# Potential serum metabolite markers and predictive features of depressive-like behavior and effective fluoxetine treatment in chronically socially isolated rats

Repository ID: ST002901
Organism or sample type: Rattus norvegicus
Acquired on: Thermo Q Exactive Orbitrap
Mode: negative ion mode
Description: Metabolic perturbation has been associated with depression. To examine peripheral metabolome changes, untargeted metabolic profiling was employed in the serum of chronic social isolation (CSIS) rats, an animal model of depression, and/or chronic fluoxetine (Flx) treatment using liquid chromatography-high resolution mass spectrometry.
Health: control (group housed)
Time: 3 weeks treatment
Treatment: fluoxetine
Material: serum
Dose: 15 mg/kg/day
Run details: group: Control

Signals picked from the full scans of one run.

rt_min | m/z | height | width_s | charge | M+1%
2.01 | 243.0331 | 2.1e5 | 13 | - | -
2.01 | 80.9655 | 1.7e5 | 13 | - | -
2.01 | 274.0388 | 1.3e5 | 13 | - | -
2.01 | 258.0442 | 1.2e5 | 13 | - | -
2.01 | 177.0234 | 9.7e4 | 13 | - | -
2.01 | 73.0460 | 9.2e4 | 13 | - | -
2.01 | 373.1328 | 9.2e4 | 13 | - | -
2.01 | 278.9999 | 8.0e4 | 20 | - | -
2.01 | 353.0336 | 7.3e4 | 16 | - | -
2.01 | 276.0181 | 7.1e4 | 13 | - | -
2.01 | 73.0126 | 5.4e4 | 19 | - | -
2.01 | 117.0064 | 4.4e4 | 19 | - | -
2.07 | 257.0280 | 3.7e5 | 16 | - | -
2.07 | 216.9448 | 3.6e5 | 13 | - | -
2.07 | 172.9555 | 2.5e5 | 13 | - | -
2.07 | 236.0964 | 1.6e5 | 13 | - | -
2.07 | 99.0097 | 1.0e5 | 29 | - | -
2.07 | 201.9975 | 4.6e4 | 19 | - | -
2.07 | 261.0425 | 4.4e4 | 16 | - | -
2.07 | 278.9233 | 3.4e4 | 29 | - | -
2.07 | 261.0879 | 3.1e4 | 13 | - | -
2.12 | 178.8812 | 5.4e5 | 23 | - | -
2.12 | 91.0043 | 4.2e5 | 46 | - | -
2.12 | 324.0004 | 2.0e5 | 36 | - | -
2.12 | 89.0021 | 1.8e5 | 29 | - | -
2.12 | 653.3010 | 1.4e5 | 13 | - | -
2.12 | 885.5504 | 9.2e4 | 52 | - | -
2.12 | 117.0342 | 5.9e4 | 13 | - | -
2.12 | 857.5195 | 5.0e4 | 36 | - | -
2.12 | 158.0831 | 4.1e4 | 46 | - | -
2.12 | 280.9204 | 3.9e4 | 29 | - | -
2.12 | 257.9476 | 3.7e4 | 13 | - | -
2.17 | 180.8796 | 2.1e5 | 26 | - | -
2.17 | 153.0203 | 1.7e5 | 16 | - | -
2.17 | 320.1171 | 5.5e4 | 20 | - | -
2.17 | 173.0270 | 5.1e4 | 30 | - | -
2.17 | 304.0494 | 1.8e4 | 16 | - | -
2.23 | 157.9019 | 4.7e5 | 13 | - | -
2.23 | 74.0249 | 2.6e5 | 10 | - | -
2.23 | 216.9815 | 1.9e5 | 13 | - | -
2.23 | 190.0364 | 9.3e4 | 20 | - | -
2.23 | 319.1221 | 4.8e4 | 13 | - | -
2.23 | 249.0803 | 4.6e4 | 16 | - | -
2.23 | 361.1503 | 2.0e4 | 16 | - | -
2.28 | 298.9784 | 4.6e5 | 13 | - | -
2.28 | 96.9611 | 1.6e5 | 13 | - | -
2.28 | 248.0601 | 3.7e4 | 13 | - | -
2.28 | 293.0236 | 3.7e4 | 10 | - | -
2.34 | 279.0722 | 2.8e5 | 10 | - | -
2.34 | 162.0499 | 2.1e5 | 10 | - | -
2.34 | 171.0131 | 1.4e5 | 10 | - | -
2.34 | 144.0313 | 1.1e5 | 13 | - | -
2.34 | 190.0517 | 1.0e5 | 17 | - | -
2.34 | 197.8085 | 8.7e4 | 49 | - | -
2.34 | 174.0779 | 7.9e4 | 13 | - | -
2.34 | 99.0461 | 7.7e4 | 10 | - | -
2.34 | 199.8056 | 4.5e4 | 52 | - | -
2.34 | 84.9909 | 1.8e4 | 16 | - | -
2.39 | 91.0043 | 4.3e5 | 43 | - | -
2.39 | 135.0464 | 3.7e5 | 10 | - | -
2.39 | 216.0565 | 1.7e5 | 10 | - | -
2.39 | 229.0177 | 1.6e5 | 10 | - | -
2.39 | 163.0411 | 1.4e5 | 17 | - | -
2.39 | 71.0139 | 1.0e5 | 17 | - | -
2.39 | 101.0254 | 1.0e5 | 20 | - | -
2.39 | 119.0514 | 8.9e4 | 13 | - | -
2.39 | 209.0672 | 6.9e4 | 20 | - | -
2.39 | 145.0153 | 4.2e4 | 10 | - | -
2.39 | 79.9566 | 4.1e4 | 16 | - | -
2.39 | 218.1037 | 3.6e4 | 26 | - | -
2.39 | 157.0125 | 2.8e4 | 30 | - | -
2.39 | 122.0260 | 2.4e4 | 40 | - | -
2.39 | 201.0392 | 1.7e4 | 26 | - | -
2.45 | 238.9691 | 3.8e5 | 13 | - | -
2.45 | 251.0595 | 3.2e5 | 13 | - | -
2.45 | 215.1043 | 2.4e5 | 16 | - | -
2.45 | 311.0230 | 1.8e5 | 13 | - | -
2.45 | 259.1297 | 1.3e5 | 13 | - | -
2.45 | 239.0596 | 5.9e4 | 16 | - | -
2.45 | 318.1381 | 1.5e4 | 13 | - | -
2.50 | 202.0727 | 2.6e5 | 13 | - | -
2.50 | 116.0518 | 1.9e5 | 20 | - | -
2.50 | 108.0467 | 1.1e5 | 13 | - | -
2.50 | 363.0754 | 9.8e4 | 13 | - | -
2.50 | 169.0184 | 7.2e4 | 13 | - | -
2.50 | 249.0074 | 3.4e4 | 13 | - | -
2.55 | 635.4531 | 2.8e5 | 17 | 1 | 40
2.55 | 134.8959 | 2.6e5 | 33 | - | -
2.55 | 187.0426 | 2.4e5 | 27 | 1 | 7
2.55 | 102.0206 | 1.9e5 | 17 | - | -
2.55 | 133.0154 | 1.5e5 | 33 | - | -
2.55 | 89.0345 | 9.0e4 | 43 | - | -
2.55 | 74.0249 | 8.7e4 | 13 | - | -
2.55 | 98.0256 | 6.8e4 | 17 | - | -
2.55 | 220.0651 | 6.2e4 | 13 | - | -
2.55 | 262.9864 | 4.5e4 | 13 | - | -
2.55 | 135.0311 | 4.5e4 | 39 | - | -
2.55 | 179.0391 | 3.9e4 | 13 | - | -
2.55 | 135.8958 | 3.7e4 | 30 | - | -
2.55 | 138.0319 | 3.5e4 | 59 | - | -
